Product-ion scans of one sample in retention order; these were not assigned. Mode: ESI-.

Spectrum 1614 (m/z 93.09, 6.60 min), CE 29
m/e	Intensity
59.94	1
73.06	5
73.92	4
92.75	999

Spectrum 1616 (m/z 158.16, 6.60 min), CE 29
m/e	Intensity
96.72	11
111.75	22
112.88	19
113.97	10
114.85	8
128.91	9
138.81	15
139.88	5
157.99	999

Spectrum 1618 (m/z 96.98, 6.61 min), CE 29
m/e	Intensity
52.78	32
96.69	999

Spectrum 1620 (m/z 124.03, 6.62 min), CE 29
m/e	Intensity
61.76	999
79.58	805
91.82	45
103.96	68
104.95	152
105.89	36
123.80	376

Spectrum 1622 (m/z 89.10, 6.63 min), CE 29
m/e	Intensity
70.93	1
88.74	999

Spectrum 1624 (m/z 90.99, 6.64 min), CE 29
m/e	Intensity
59.91	1
61.00	2
88.50	12
90.77	999

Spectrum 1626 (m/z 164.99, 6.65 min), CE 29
m/e	Intensity
73.82	149
74.72	192
92.78	211
100.81	129
101.89	790
102.83	128
117.92	156
120.12	178
120.85	546
133.02	412
133.93	181
135.06	115
136.05	151
136.98	999
146.94	156
148.89	704
150.06	124
165.03	319

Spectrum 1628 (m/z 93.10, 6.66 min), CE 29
m/e	Intensity
60.72	15
61.90	2
72.89	5
92.82	999

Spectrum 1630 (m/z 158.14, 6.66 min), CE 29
m/e	Intensity
96.91	5
111.82	19
112.92	12
113.88	7
138.93	15
158.11	999

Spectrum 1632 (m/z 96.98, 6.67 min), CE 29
m/e	Intensity
52.78	29
96.73	999

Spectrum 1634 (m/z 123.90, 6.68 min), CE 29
m/e	Intensity
59.89	29
61.80	999
79.05	152
79.78	752
91.75	21
92.92	22
103.81	56
104.89	164
105.89	32
123.90	420

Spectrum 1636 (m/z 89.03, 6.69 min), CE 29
m/e	Intensity
87.93	107
88.82	999

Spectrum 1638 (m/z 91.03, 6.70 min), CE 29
m/e	Intensity
70.88	3
72.95	1
89.01	10
90.80	999

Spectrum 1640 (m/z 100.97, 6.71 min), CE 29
m/e	Intensity
81.77	16
100.72	999

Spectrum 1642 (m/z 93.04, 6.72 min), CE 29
m/e	Intensity
91.79	89
92.74	999

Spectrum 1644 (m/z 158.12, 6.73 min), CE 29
m/e	Intensity
111.81	21
112.96	18
129.06	6
138.89	16
140.83	7
158.04	999

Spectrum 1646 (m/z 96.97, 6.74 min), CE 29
m/e	Intensity
52.65	25
96.67	999

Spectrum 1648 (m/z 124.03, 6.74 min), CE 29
m/e	Intensity
61.80	999
79.14	194
79.75	557
103.67	39
104.74	118
105.84	27
123.72	264

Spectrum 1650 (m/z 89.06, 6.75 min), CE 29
m/e	Intensity
87.90	110
88.77	999

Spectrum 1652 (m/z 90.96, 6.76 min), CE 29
m/e	Intensity
75.92	1
88.89	9
90.76	999

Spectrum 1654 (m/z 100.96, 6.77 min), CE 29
m/e	Intensity
58.96	1
81.91	16
84.07	1
100.80	999

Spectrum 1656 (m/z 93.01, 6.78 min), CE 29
m/e	Intensity
60.80	10
92.74	999

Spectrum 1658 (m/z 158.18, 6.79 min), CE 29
m/e	Intensity
112.01	19
113.01	11
139.00	24
158.10	999

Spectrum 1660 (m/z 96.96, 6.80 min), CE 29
m/e	Intensity
52.75	42
96.74	999

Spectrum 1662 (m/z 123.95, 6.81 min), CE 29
m/e	Intensity
59.76	41
61.68	999
79.65	812
91.62	27
103.89	63
104.92	79
105.89	21
123.80	298

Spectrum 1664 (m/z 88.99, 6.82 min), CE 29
m/e	Intensity
87.94	120
88.82	999

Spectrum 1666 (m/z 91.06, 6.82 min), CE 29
m/e	Intensity
89.75	91
90.71	999

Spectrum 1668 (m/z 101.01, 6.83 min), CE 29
m/e	Intensity
81.84	18
100.82	999

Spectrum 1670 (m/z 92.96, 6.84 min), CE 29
m/e	Intensity
72.91	11
73.86	12
92.88	999

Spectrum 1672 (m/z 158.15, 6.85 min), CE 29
m/e	Intensity
111.61	22
112.95	26
138.85	15
139.90	6
158.03	999

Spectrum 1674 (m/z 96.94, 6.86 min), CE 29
m/e	Intensity
52.81	26
96.76	999

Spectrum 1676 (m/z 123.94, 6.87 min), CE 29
m/e	Intensity
59.95	34
61.69	999
79.66	857
92.88	21
103.82	32
104.88	113
123.83	315

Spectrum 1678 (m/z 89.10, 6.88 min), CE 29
m/e	Intensity
58.91	7
88.83	999

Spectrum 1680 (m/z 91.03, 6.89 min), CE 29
m/e	Intensity
58.96	2
90.75	999

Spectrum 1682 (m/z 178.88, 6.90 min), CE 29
m/e	Intensity
88.94	47
118.93	40
134.82	999
142.93	50
160.97	147
166.89	29

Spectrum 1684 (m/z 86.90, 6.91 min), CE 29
m/e	Intensity
85.81	136
86.70	999

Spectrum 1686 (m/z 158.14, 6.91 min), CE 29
m/e	Intensity
96.94	6
111.70	19
112.98	18
113.96	14
115.05	8
128.88	6
139.15	10
158.04	999

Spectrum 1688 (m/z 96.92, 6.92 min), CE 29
m/e	Intensity
52.66	33
96.65	999

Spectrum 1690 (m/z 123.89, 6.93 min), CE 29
m/e	Intensity
59.65	48
61.62	999
79.49	829
91.88	22
104.09	41
104.77	62
105.78	30
123.86	338

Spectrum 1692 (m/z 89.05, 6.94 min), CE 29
m/e	Intensity
87.98	123
88.84	999

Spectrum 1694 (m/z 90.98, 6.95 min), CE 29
m/e	Intensity
89.77	89
90.77	999

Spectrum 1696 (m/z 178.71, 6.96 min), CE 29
m/e	Intensity
118.92	46
130.93	21
134.85	999
142.86	33
160.81	211

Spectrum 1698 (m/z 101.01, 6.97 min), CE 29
m/e	Intensity
72.84	12
81.86	11
100.80	999

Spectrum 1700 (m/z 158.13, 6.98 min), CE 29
m/e	Intensity
111.73	24
112.87	28
113.85	7
138.94	18
140.94	6
158.09	999

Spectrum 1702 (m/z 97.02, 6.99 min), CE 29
m/e	Intensity
52.65	21
96.67	999

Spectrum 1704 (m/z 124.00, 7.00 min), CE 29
m/e	Intensity
61.66	999
79.66	952
92.90	27
103.64	23
104.89	39
105.77	26
123.76	369

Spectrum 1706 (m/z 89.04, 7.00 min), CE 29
m/e	Intensity
58.99	1
88.69	999

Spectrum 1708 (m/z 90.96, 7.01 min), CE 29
m/e	Intensity
77.09	1
90.81	999

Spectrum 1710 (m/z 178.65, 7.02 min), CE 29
m/e	Intensity
88.67	27
118.95	26
132.93	23
134.70	999
142.83	54
160.90	191
178.97	25

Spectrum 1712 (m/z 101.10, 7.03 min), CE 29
m/e	Intensity
56.97	3
81.76	14
100.84	999

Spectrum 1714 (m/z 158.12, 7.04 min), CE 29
m/e	Intensity
96.90	8
111.85	15
112.98	31
113.94	6
128.89	7
138.98	15
139.89	6
157.97	999

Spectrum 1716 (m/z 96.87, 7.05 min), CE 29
m/e	Intensity
52.75	36
96.77	999

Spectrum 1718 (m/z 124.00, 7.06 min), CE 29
m/e	Intensity
61.63	999
78.92	136
79.62	757
103.84	23
104.87	115
123.79	354

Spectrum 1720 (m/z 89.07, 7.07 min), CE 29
m/e	Intensity
70.91	5
88.89	999

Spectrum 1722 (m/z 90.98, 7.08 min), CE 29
m/e	Intensity
59.91	1
71.91	1
89.12	8
90.81	999

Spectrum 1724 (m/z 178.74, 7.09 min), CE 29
m/e	Intensity
88.78	27
116.92	25
118.79	45
130.87	35
134.27	312
134.90	999
158.95	40
160.83	257
178.93	32

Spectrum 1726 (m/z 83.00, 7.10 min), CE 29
m/e	Intensity
82.76	999

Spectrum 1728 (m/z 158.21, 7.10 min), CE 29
m/e	Intensity
111.89	15
112.91	16
115.23	10
139.00	15
158.12	999

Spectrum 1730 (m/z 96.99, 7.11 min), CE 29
m/e	Intensity
52.80	34
96.63	999

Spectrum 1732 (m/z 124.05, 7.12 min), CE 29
m/e	Intensity
61.61	999
78.54	73
79.57	843
91.85	21
103.91	35
104.80	117
123.86	390

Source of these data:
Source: Nicotiana tabacum
Preparation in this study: Lyophilized leaf (6 mg) extracted in methanol with recovery standards on a MicroLab STAR system; split for LC and GC. LC-MS on Thermo LTQ in positive and negative ion modes.
Method: LC-MS negative ion mode, Thermo LTQ
Material: leaf
Strain: White Burley
Dataset: M-CMV infected Nicotiana tabacum
